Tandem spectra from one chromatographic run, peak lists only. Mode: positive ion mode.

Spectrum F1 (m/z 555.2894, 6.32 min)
81.031 105
85.098 72
98.985 149
104.106 119
109.019 58
110.074 85
119.048 77
123.121 119
127.076 63
129.070 71
136.083 67
137.055 170
146.985 70
155.009 999
156.008 107
161.135 82
167.097 71
184.069 268
194.191 73
199.131 64
201.118 59
213.147 69
224.057 56
227.033 68
238.131 58
239.238 113
270.118 63
274.104 58
279.103 59
313.276 300
314.278 132
372.165 63
377.282 60
404.411 66
444.173 65
449.200 64

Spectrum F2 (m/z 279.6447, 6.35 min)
82.965 53
86.095 212
93.071 51
98.985 89
104.107 120
105.110 52
112.073 54
112.993 101
121.102 45
125.000 625
136.930 130
149.010 50
154.943 104
162.951 123
166.066 110
171.032 57
172.951 146
180.955 139
181.027 175
184.043 54
184.072 999
185.073 53
190.960 205
198.964 185
212.158 46
216.973 270
221.052 46
224.097 47
228.971 237
240.095 220
241.095 52
245.102 46
249.000 50
255.997 52

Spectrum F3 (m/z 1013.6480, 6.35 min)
104.107 68
184.070 999
185.072 43
186.073 31
230.113 40
313.267 21
337.269 22
356.200 20
361.269 21
478.293 37
494.213 30
494.252 41
494.321 710
495.325 271
496.331 31
508.329 22
520.234 33
520.337 899
521.341 261
522.338 55
523.350 25
534.352 21
542.323 103
543.315 34
623.431 25
624.438 20
1013.651 219

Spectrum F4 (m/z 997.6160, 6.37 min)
184.071 484
185.075 26
482.319 47
502.324 22
520.334 999
521.338 273
522.340 45

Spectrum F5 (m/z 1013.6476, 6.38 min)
104.103 55
127.037 42
157.129 49
184.071 999
185.076 71
199.174 47
216.056 39
229.124 43
230.111 48
262.227 51
337.274 122
453.200 40
457.224 42
478.288 168
479.294 117
483.250 40
483.337 80
484.321 73
494.324 512
495.319 88
496.323 60
500.270 131
501.284 146
502.285 151
503.289 101
504.304 101
520.333 713
521.279 60
521.338 125
522.338 44
537.318 46
542.314 146
544.338 107
545.345 59
568.337 82
1013.633 181

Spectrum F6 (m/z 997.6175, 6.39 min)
184.072 716
185.073 43
478.291 39
482.321 46
502.323 23
520.335 999
521.338 263
522.341 46

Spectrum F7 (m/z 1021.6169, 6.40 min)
184.071 807
185.073 46
337.270 81
338.279 22
482.315 36
494.324 25
520.335 206
521.340 58
526.324 31
542.320 59
544.336 999
545.340 284
546.339 61

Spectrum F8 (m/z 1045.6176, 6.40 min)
104.107 26
184.071 999
185.076 65
338.278 28
385.258 22
460.274 22
478.298 76
482.326 22
520.330 143
521.331 52
542.320 37
544.334 296
545.329 88
566.318 56
568.336 444
569.342 129
570.350 24

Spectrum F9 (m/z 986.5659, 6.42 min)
129.097 21
184.073 52
198.048 21
216.062 38
263.234 26
264.234 26
306.270 25
308.291 105
309.298 21
337.272 510
338.275 97
339.281 20
417.236 32
460.235 23
460.278 193
461.282 60
462.285 38
478.289 999
479.223 30
479.294 292
480.301 51
482.318 82
483.239 22
483.327 28
532.266 20
542.308 29

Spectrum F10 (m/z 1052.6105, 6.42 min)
101.060 28
130.060 29
146.973 35
184.071 999
185.079 30
268.162 28
337.271 149
339.284 33
387.285 41
478.286 92
479.292 61
482.324 44
483.196 31
483.238 91
502.297 32
503.296 44
506.202 28
508.332 55
520.332 241
521.339 91
531.269 30
533.314 38
541.310 37
542.317 886
543.232 29
543.269 55
543.324 273
544.337 810
545.337 254
546.257 29
546.328 79
547.245 32
548.265 55
609.185 73
610.186 28
620.336 36

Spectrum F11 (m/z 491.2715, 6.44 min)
86.096 65
92.946 38
98.983 51
104.039 39
104.108 163
106.071 31
123.117 32
125.000 128
133.064 35
135.118 33
151.150 31
155.008 99
175.148 35
184.072 999
185.080 39
243.115 31
258.112 64
271.142 38
337.262 88
348.187 35
414.199 43

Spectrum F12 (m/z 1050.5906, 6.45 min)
104.107 250
184.070 105
483.239 48
502.324 47
520.335 999
521.336 233
522.339 39
534.349 27
542.318 699
543.321 178
544.323 100
545.344 41
568.339 20
623.435 28
1039.666 96
1040.671 60
1041.681 20

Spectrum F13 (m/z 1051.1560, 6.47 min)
104.103 104
184.076 31
454.271 25
478.288 24
520.337 999
521.253 28
521.341 297
522.350 39
542.318 380
543.313 86
544.335 234
545.336 109
546.349 26
568.338 21
569.336 58
1039.669 250
1040.661 156
1041.671 85

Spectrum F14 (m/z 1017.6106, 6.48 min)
104.106 98
184.072 133
494.315 53
502.328 32
520.232 28
520.338 999
521.340 245
522.342 58
542.316 98
544.335 74
568.341 74

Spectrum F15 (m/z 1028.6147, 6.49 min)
104.106 48
184.071 103
313.270 74
502.331 42
520.268 41
520.338 999
521.342 272
522.346 49
542.315 68

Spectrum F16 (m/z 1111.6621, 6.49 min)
104.106 36
313.271 999
314.275 290
315.279 25
454.288 573
455.294 146
456.296 35
520.327 81
521.341 56
542.319 43
543.320 20
544.338 44
568.333 31

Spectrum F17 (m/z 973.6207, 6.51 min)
104.106 116
105.108 22
172.074 20
184.073 189
230.120 25
259.091 25
274.201 22
294.291 20
313.266 35
314.277 45
316.226 23
316.283 197
317.290 40
332.289 20
337.274 44
339.199 22
339.285 22
438.786 25
454.288 35
469.306 23
478.290 63
480.247 23
494.320 41
502.227 24
508.346 28
520.336 999
521.268 30
521.337 204
522.358 42
542.313 55
543.313 38
586.309 22

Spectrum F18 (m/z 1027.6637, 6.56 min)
104.108 221
120.079 45
184.071 846
185.076 72
198.104 45
343.171 46
436.274 100
454.293 54
459.236 69
459.266 77
463.303 45
496.341 495
497.336 222
508.337 264
509.352 97
518.320 312
519.328 183
520.333 999
521.321 90
521.366 100
522.351 77
530.318 162
531.321 66
542.325 121
544.348 47
568.328 54
570.347 63
571.362 72
578.252 45
646.354 46
1025.662 105
1027.658 248

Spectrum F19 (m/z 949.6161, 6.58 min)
184.072 618
185.074 36
478.325 23
496.335 999
497.338 254
498.341 37

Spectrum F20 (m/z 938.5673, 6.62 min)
184.072 23
216.063 35
282.273 27
313.271 450
314.273 86
339.288 26
393.237 77
436.279 235
437.277 42
454.290 999
455.292 215
456.295 34

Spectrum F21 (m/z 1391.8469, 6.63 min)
436.277 39
454.290 999
455.292 245
456.292 27
480.303 22
907.575 164
908.577 51
909.583 35

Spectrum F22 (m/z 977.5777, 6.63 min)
104.102 29
106.051 33
184.073 854
185.069 69
186.080 21
216.063 25
260.059 27
282.274 22
313.270 360
314.269 78
339.286 51
387.286 23
393.235 53
394.232 38
419.254 21
420.255 34
436.276 159
437.284 42
454.290 955
455.170 21
455.288 205
456.281 37
478.329 40
479.337 29
494.316 48
495.327 24
496.337 999
497.336 238
498.348 21
502.347 27
520.333 429
521.336 301
522.337 43
524.287 48
525.261 21
839.418 22

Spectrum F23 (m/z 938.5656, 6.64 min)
198.052 24
216.063 46
282.278 39
313.271 663
314.274 171
339.282 56
340.289 60
393.239 73
394.243 29
436.277 243
437.281 72
454.289 999
455.292 269
456.295 30

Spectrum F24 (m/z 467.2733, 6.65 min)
81.072 85
87.101 52
98.983 166
109.102 107
128.069 47
146.972 53
155.010 999
175.075 46
184.069 180
205.117 50
239.096 49
239.230 67
240.241 48
246.143 55
257.241 76
291.089 51
313.270 395
315.265 59
328.222 55
371.248 45
410.289 49

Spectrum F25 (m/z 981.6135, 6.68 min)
104.106 100
184.070 69
496.337 999
497.280 25
497.339 472
498.337 161
499.341 42
518.316 22

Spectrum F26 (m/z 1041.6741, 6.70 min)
104.108 163
184.071 132
496.334 999
497.338 249
498.337 87
510.347 24
528.338 23
546.349 826
547.353 269
548.365 27
599.437 22
1041.678 282

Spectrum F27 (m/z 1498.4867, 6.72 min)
496.332 286
497.338 109
498.338 48
975.626 61
977.626 22
991.658 999
992.571 50
992.665 635
993.672 168
994.657 70
1017.677 96
1018.684 65
1487.015 57
1487.997 55
1488.971 22

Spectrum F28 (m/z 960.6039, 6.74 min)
339.285 274
340.289 62
419.250 29
462.293 167
463.297 52
480.303 999
481.306 274
482.311 50

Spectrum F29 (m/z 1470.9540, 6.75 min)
184.070 23
480.303 233
481.300 56
496.240 23
496.334 999
497.340 248
498.341 67
522.351 658
523.350 211
524.354 37
546.350 42
959.608 172
960.605 63
961.612 31
975.634 89
976.639 30
977.629 25
991.661 266
992.670 101
993.665 46
1001.663 56
1002.586 22
1002.654 45
1017.654 74
1017.748 37
1018.693 58
1019.684 27

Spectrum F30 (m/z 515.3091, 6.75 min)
86.096 58
104.107 593
123.120 21
146.979 142
155.013 87
168.005 23
173.019 33
184.069 124
212.180 24
240.131 23
245.218 32
263.235 82
313.258 23
313.282 22
314.282 26
319.273 20
327.242 32
327.285 155
328.289 83
337.272 54
339.271 21
341.279 20
456.285 29
459.243 999
460.247 69
462.247 20
496.338 27

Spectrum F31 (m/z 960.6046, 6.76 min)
184.072 27
339.286 328
340.289 73
419.252 38
462.293 195
463.296 51
480.304 999
481.307 270
482.310 49
522.351 34

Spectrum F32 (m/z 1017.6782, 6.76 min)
104.107 80
184.071 698
185.075 30
478.323 48
496.335 999
497.338 304
498.339 40
504.341 31
510.351 23
520.331 26
522.351 991
523.354 239
524.356 56
540.360 22
625.451 20
1017.678 409

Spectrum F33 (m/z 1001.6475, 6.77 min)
184.071 519
185.075 24
504.339 26
518.317 26
520.336 36
522.350 999
523.354 258
524.356 52

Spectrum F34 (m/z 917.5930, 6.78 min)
142.025 20
155.009 26
198.051 40
216.062 39
266.283 51
284.290 71
339.286 683
340.290 118
419.250 66
420.284 39
438.294 610
439.302 127
462.294 248
463.294 57
480.305 999
481.309 246
482.315 66
496.325 28
544.333 21

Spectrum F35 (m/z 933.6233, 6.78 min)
104.108 84
184.071 109
478.325 20
496.337 999
497.340 265
498.340 52

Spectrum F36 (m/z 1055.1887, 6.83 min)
104.107 32
522.352 999
523.357 395
524.362 57
544.260 24
544.335 221
545.284 20
545.337 68
1043.691 339
1044.701 207
1045.707 85

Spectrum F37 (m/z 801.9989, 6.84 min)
104.106 999
105.109 105
106.115 46
184.059 58
206.969 39
229.116 88
485.259 52
496.329 47
522.342 171
523.347 48
541.325 51
544.292 55
544.334 290
545.334 108
801.991 151

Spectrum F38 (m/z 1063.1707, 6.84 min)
104.105 235
426.269 22
480.294 45
522.252 20
522.351 407
523.354 151
524.364 44
537.361 41
544.334 999
545.332 164
546.342 52
547.345 25
560.314 27
1059.644 29
1063.177 112

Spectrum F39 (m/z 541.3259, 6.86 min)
86.097 38
104.107 689
105.110 25
146.980 78
184.072 27
339.285 90
485.259 999
486.260 57
504.339 61

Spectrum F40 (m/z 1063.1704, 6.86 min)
104.107 246
463.331 22
485.268 31
520.332 24
522.349 462
523.353 95
524.339 31
544.333 999
545.331 177
546.333 40
596.400 22
625.431 21
1043.679 34
1063.155 27

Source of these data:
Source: Mus musculus
Mass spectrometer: maXis
Treatment: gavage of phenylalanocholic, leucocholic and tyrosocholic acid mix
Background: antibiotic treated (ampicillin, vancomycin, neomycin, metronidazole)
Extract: methanol-water (7:3)
Method: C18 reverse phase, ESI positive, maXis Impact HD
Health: healthy
Material: jejunum
Project: Antibiotic Mice All Tissue
